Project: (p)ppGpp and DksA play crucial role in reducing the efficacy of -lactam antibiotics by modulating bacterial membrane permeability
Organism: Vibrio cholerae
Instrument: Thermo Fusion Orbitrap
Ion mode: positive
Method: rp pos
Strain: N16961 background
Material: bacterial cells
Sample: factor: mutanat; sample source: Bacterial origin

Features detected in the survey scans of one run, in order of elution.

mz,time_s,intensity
311.1642,680,2.2e4
330.3067,680,2.2e4
641.4826,680,2.1e4
357.7406,680,1.9e4
751.5181,680,1.8e4
449.2664,680,1.5e4
682.4564,680,1.4e4
790.5864,680,1.3e4
685.5088,680,1.2e4
480.5505,680,9.3e3
508.5817,680,7.1e3
179.0703,682,3.2e4
408.3320,682,3.2e4
299.2008,682,1.1e4
472.8355,682,1.0e4
998.6501,682,7.2e3
358.2415,684,1.5e4
285.2215,684,1.3e4
772.5851,684,1.2e4
459.1863,684,1.2e4
449.3605,684,6.8e3
342.7262,685,3.5e4
695.4632,685,3.5e4
356.3160,685,2.3e4
434.3242,685,1.3e4
351.2506,685,1.3e4
730.4743,685,1.2e4
737.4957,685,1.2e4
687.4785,685,1.2e4
259.0664,685,1.1e4
736.5094,685,9.0e3
735.1911,685,8.6e3
457.1930,685,8.0e3
461.1869,685,7.8e3
582.5088,687,1.8e4
539.4014,687,1.6e4
429.1983,687,1.2e4
358.7012,687,1.2e4
560.4709,687,1.1e4
725.4785,687,8.3e3
314.2771,687,6.7e3
368.4252,689,2.4e4
275.2371,689,2.4e4
715.0008,689,1.8e4
443.2139,689,1.5e4
699.5951,689,1.3e4
623.4032,689,1.2e4
740.5360,689,1.2e4
731.4760,689,1.0e4
427.2365,689,7.6e3
508.5454,689,6.7e3
411.1877,691,2.4e4
700.4830,691,7.4e3
708.4721,693,2.8e4
774.5275,693,1.6e4
344.2618,693,1.4e4
534.4355,693,1.3e4
767.5626,693,9.7e3
761.5325,693,9.6e3
313.1986,693,8.7e3
427.3032,693,8.0e3
531.4078,693,6.4e3
493.2925,694,3.1e4
533.2850,694,2.3e4
615.4961,694,1.9e4
676.4807,694,1.1e4
783.5140,694,1.1e4
341.3051,694,9.8e3
729.9972,694,9.8e3
551.5040,696,2.0e4
565.5668,696,1.8e4
589.5193,696,1.6e4
665.5333,696,1.3e4
716.2838,696,1.3e4
680.4808,696,8.8e3
81.0171,696,7.5e3
660.5775,696,6.9e3
743.9827,698,2.2e4
587.5438,698,1.8e4
370.7484,698,1.7e4
716.7529,698,1.6e4
421.3291,698,1.2e4
603.5346,698,9.4e3
499.2749,698,8.6e3
736.8432,698,8.6e3
141.9586,698,6.8e3
522.4599,700,2.7e4
416.7454,700,2.2e4
382.3317,700,1.6e4
399.3469,700,1.3e4
730.4997,700,1.3e4
711.5000,700,9.5e3
775.5483,700,9.0e3
269.2111,700,8.5e3
319.1418,700,7.7e3
136.9542,700,7.6e3
348.3110,701,2.8e4
415.2369,701,2.1e4
552.3530,701,1.8e4
429.2404,701,1.8e4
475.2370,701,1.8e4
75.0442,701,1.2e4
477.2928,701,1.1e4
464.3732,701,1.1e4
685.4353,701,1.1e4
711.4552,701,9.8e3
747.4790,701,8.2e3
385.2265,701,6.4e3
663.4546,703,2.7e4
749.5340,703,2.6e4
354.3368,703,2.3e4
287.2370,703,2.1e4
816.4472,703,1.0e4
775.4206,703,1.0e4
388.3422,703,9.2e3
612.5560,703,8.3e3
478.3541,703,6.6e3
778.5594,703,6.6e3
407.3327,703,6.5e3
628.4995,705,2.6e4
379.7349,705,2.1e4
710.4975,705,2.0e4
340.3575,705,2.0e4
152.9693,705,1.9e4
592.4993,705,1.8e4
672.5259,705,1.7e4
677.4812,705,1.6e4
731.4165,705,1.5e4
724.9759,705,1.2e4
493.2807,705,1.1e4
721.6456,705,1.0e4
202.0331,705,7.2e3
617.5122,705,7.0e3
693.4702,707,3.3e4
754.4792,707,3.1e4
369.2976,707,1.9e4
523.4206,707,1.9e4
567.4469,707,1.8e4
633.4549,707,1.6e4
704.4871,707,1.5e4
130.9649,707,1.4e4
417.2472,707,1.2e4
750.9930,707,1.2e4
371.2499,707,1.1e4
313.1987,707,6.4e3
485.8430,709,3.3e4
790.4463,709,2.8e4
479.3943,709,2.8e4
391.3419,709,2.5e4
408.3685,709,2.3e4
435.3681,709,2.2e4
741.5250,709,1.4e4
553.3687,709,1.3e4
784.4975,709,1.2e4
379.2820,709,1.1e4
818.4688,709,9.7e3
364.3422,709,8.5e3
822.4577,709,7.9e3
372.7170,709,7.2e3
683.9721,709,6.9e3
785.4631,710,2.4e4
419.7146,710,1.6e4
734.4715,710,1.2e4
206.1023,710,1.1e4
711.4271,710,9.1e3
827.4369,710,8.6e3
134.0380,710,8.0e3
380.2366,710,7.1e3
765.4652,712,2.7e4
168.9804,712,2.5e4
153.0071,712,1.6e4
422.2041,712,1.5e4
824.4415,712,1.3e4
774.4585,712,1.1e4
175.9852,712,9.7e3
401.1670,712,9.1e3
233.0769,712,8.2e3
365.1056,712,6.3e3
134.0355,714,3.1e4
817.4662,714,2.3e4
805.4540,714,1.8e4
103.0068,714,1.4e4
415.1827,714,1.1e4
335.1652,714,1.1e4
257.1360,714,1.0e4
349.1809,714,9.7e3
414.7003,714,8.5e3
107.0017,714,7.4e3
472.8352,714,6.7e3
216.1288,714,6.3e3
103.9782,716,3.5e4
376.2596,716,3.2e4
478.3679,716,2.2e4
151.0452,716,1.5e4
120.0198,716,1.4e4
234.0972,716,1.3e4
393.2862,716,1.2e4
524.3713,716,1.0e4
199.0941,716,9.8e3
823.4823,716,8.7e3
